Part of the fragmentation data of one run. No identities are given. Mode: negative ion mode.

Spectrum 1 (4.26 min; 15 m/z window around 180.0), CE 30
90.970	2
116.927	1
118.965	58
125.096	6
146.960	100
147.964	3
150.953	3
154.946	3
168.962	1
174.955	5

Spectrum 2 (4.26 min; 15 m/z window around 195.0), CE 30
57.033	8
58.993	6
61.987	11
111.080	6
139.112	100
140.115	8
153.912	5
168.962	8
183.102	40
194.081	21

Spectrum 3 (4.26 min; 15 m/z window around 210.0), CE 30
142.923	20
144.008	40
152.970	12
180.965	100
181.965	15
182.962	16
197.991	24
204.029	14
207.011	13
207.137	19

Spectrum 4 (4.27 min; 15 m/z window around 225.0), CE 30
142.924	20
178.931	35
180.965	22
194.981	22
196.943	100
198.938	26
218.031	37
219.026	34
221.154	57
223.028	14

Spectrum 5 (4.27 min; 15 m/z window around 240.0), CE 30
87.007	39
146.960	100
151.075	37
174.955	60
181.159	42
196.942	77
210.959	40
225.149	38
236.105	24
239.067	38

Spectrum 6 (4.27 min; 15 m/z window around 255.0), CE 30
104.983	17
115.919	19
130.016	67
131.012	59
146.960	24
210.903	45
212.900	25
218.031	19
238.899	28
255.232	100

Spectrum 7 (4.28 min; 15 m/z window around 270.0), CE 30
96.959	46
118.965	40
121.028	39
131.012	22
134.036	19
146.960	100
167.034	36
174.955	47
243.054	21
265.146	30

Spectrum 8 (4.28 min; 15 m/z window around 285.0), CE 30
118.965	20
120.961	16
130.982	35
132.980	16
146.960	100
148.956	14
158.978	21
174.955	70
283.263	17
285.039	22

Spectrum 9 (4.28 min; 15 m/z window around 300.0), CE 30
118.965	14
136.931	4
146.960	100
164.926	5
174.955	75
183.011	4
220.146	5
221.154	7
236.105	3
297.153	7

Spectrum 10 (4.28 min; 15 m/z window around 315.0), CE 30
57.033	5
61.987	6
146.960	16
174.955	11
183.011	64
184.017	11
247.076	10
261.092	7
311.168	100
312.171	18

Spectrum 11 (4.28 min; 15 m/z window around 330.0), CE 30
146.959	2
170.003	2
183.011	60
184.017	9
185.007	3
197.027	3
216.008	3
325.184	100
326.187	19
327.182	6

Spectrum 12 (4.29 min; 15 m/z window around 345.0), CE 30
146.960	6
174.955	4
180.965	5
183.011	90
184.015	12
266.933	4
310.923	5
339.199	100
340.203	30
341.203	7

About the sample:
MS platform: Thermo Q Exactive Orbitrap
Study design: Affinity purification of His-tagged E. coli essential enzymes and transcription factors overexpressed in E. coli, followed by LC-MS of co-purified endogenous small molecule ligands. Each bait protein was pulled down from cells grown in terrific broth, with standard mixes run for compound identification.
Method: negative ion mode, C18 reversed phase
Material: small molecule standard mixes
Run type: standard
This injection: sample source: standards (STD); chromatography: Reversed phase; Thermo Hypersil GOLD aQ C18 (100 x 2.1mm,1.9um)
Title: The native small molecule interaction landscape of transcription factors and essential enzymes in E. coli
